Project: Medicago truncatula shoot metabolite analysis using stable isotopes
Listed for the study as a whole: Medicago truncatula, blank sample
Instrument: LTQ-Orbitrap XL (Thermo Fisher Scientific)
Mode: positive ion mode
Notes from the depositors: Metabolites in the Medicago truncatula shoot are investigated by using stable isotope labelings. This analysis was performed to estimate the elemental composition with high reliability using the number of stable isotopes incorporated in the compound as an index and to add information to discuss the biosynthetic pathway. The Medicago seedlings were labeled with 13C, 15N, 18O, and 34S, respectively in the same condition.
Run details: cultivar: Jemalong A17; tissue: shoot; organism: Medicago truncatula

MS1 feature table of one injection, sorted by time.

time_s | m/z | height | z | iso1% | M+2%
334 | 787.771 | 1.5e5 | - | - | -
334 | 737.661 | 1.5e5 | - | - | -
334 | 962.539 | 1.4e5 | - | - | -
334 | 210.882 | 1.4e5 | - | - | -
334 | 866.600 | 1.4e5 | - | - | -
334 | 964.538 | 1.4e5 | - | - | -
334 | 630.689 | 1.4e5 | - | - | -
334 | 287.987 | 1.3e5 | - | - | -
334 | 378.805 | 1.2e5 | - | - | -
334 | 736.662 | 1.1e5 | - | - | -
334 | 950.562 | 1.1e5 | - | - | -
334 | 126.921 | 1.0e5 | - | - | -
334 | 362.831 | 1.0e5 | - | - | -
334 | 721.781 | 9.9e4 | - | - | -
336 | 399.912 | 4.2e5 | - | - | -
336 | 429.241 | 3.3e5 | - | - | -
336 | 651.796 | 3.2e5 | - | - | -
336 | 483.873 | 2.8e5 | - | - | -
336 | 567.835 | 2.7e5 | - | - | -
336 | 317.948 | 1.9e5 | - | - | -
336 | 637.820 | 1.6e5 | - | - | -
336 | 158.922 | 1.6e5 | - | - | -
336 | 485.871 | 1.2e5 | - | - | -
336 | 653.794 | 1.2e5 | - | - | -
336 | 401.910 | 1.1e5 | - | - | -
337 | 402.980 | 5.8e5 | - | - | -
337 | 215.054 | 5.7e5 | - | - | -
337 | 253.010 | 4.0e5 | - | - | -
339 | 319.018 | 6.6e5 | - | - | -
339 | 175.109 | 5.2e5 | - | - | -
339 | 801.358 | 1.1e5 | - | - | -
340 | 116.071 | 5.4e5 | - | - | -
340 | 130.098 | 4.9e5 | - | - | -
340 | 158.092 | 4.9e5 | - | - | -
340 | 157.108 | 4.8e5 | - | - | -
340 | 188.176 | 3.4e5 | - | - | -
342 | 175.128 | 5.4e5 | - | - | -
343 | 304.150 | 1.9e5 | - | - | -
345 | 870.005 | 5.6e5 | - | - | -
345 | 548.200 | 5.1e5 | - | - | -
345 | 614.226 | 4.6e5 | - | - | -
345 | 200.342 | 4.3e5 | - | - | -
345 | 870.674 | 4.2e5 | - | - | -
345 | 826.656 | 4.2e5 | - | - | -
345 | 878.332 | 4.1e5 | - | - | -
345 | 1178.465 | 3.6e5 | - | - | -
345 | 1040.398 | 3.5e5 | - | - | -
345 | 958.709 | 3.0e5 | - | - | -
345 | 188.623 | 3.0e5 | - | - | -
345 | 188.626 | 2.8e5 | - | - | -
345 | 188.633 | 2.7e5 | - | - | -
345 | 188.616 | 2.7e5 | - | - | -
345 | 188.629 | 2.7e5 | - | - | -
345 | 974.873 | 2.7e5 | - | - | -
345 | 188.649 | 2.7e5 | - | - | -
345 | 782.305 | 2.5e5 | - | - | -
345 | 188.641 | 2.4e5 | - | - | -
345 | 188.612 | 2.4e5 | - | - | -
345 | 577.227 | 2.4e5 | - | - | -
345 | 188.604 | 2.3e5 | - | - | -
345 | 801.364 | 2.3e5 | - | - | -
345 | 1134.447 | 2.3e5 | - | - | -
345 | 983.753 | 2.1e5 | - | - | -
345 | 188.608 | 2.1e5 | - | - | -
345 | 777.293 | 2.1e5 | - | - | -
345 | 1134.781 | 1.9e5 | - | - | -
345 | 577.195 | 1.9e5 | - | - | -
345 | 188.600 | 1.8e5 | - | - | -
345 | 188.653 | 1.8e5 | - | - | -
345 | 909.346 | 1.7e5 | - | - | -
345 | 200.338 | 1.5e5 | - | - | -
345 | 577.291 | 1.5e5 | - | - | -
345 | 188.657 | 1.4e5 | - | - | -
345 | 577.331 | 1.4e5 | - | - | -
345 | 711.266 | 1.3e5 | - | - | -
345 | 188.591 | 1.3e5 | - | - | -
345 | 200.424 | 1.3e5 | - | - | -
345 | 577.277 | 1.1e5 | - | - | -
345 | 729.241 | 1.1e5 | - | - | -
345 | 188.661 | 1.0e5 | - | - | -
345 | 200.259 | 9.6e4 | - | - | -
346 | 133.052 | 6.4e5 | - | - | -
346 | 1101.454 | 5.2e5 | 3 | 160 | -
346 | 1145.471 | 4.7e5 | 3 | 160 | -
346 | 914.023 | 4.6e5 | - | - | -
346 | 1189.489 | 4.5e5 | 3 | 123 | -
346 | 1124.464 | 3.2e5 | - | - | -
346 | 1002.059 | 2.8e5 | 3 | 155 | -
346 | 200.340 | 2.8e5 | - | - | -
346 | 188.637 | 2.7e5 | - | - | -
346 | 577.067 | 2.1e5 | 3 | 63 | -
346 | 188.645 | 2.1e5 | - | - | -
346 | 540.212 | 1.9e5 | - | - | -
346 | 894.017 | 1.8e5 | - | - | -
346 | 645.240 | 1.6e5 | - | - | -
346 | 577.147 | 1.5e5 | - | - | -
346 | 577.103 | 1.3e5 | - | - | -
346 | 1106.425 | 1.2e5 | 2 | 128 | -
346 | 577.135 | 1.2e5 | - | - | -
348 | 266.111 | 6.3e5 | - | - | -
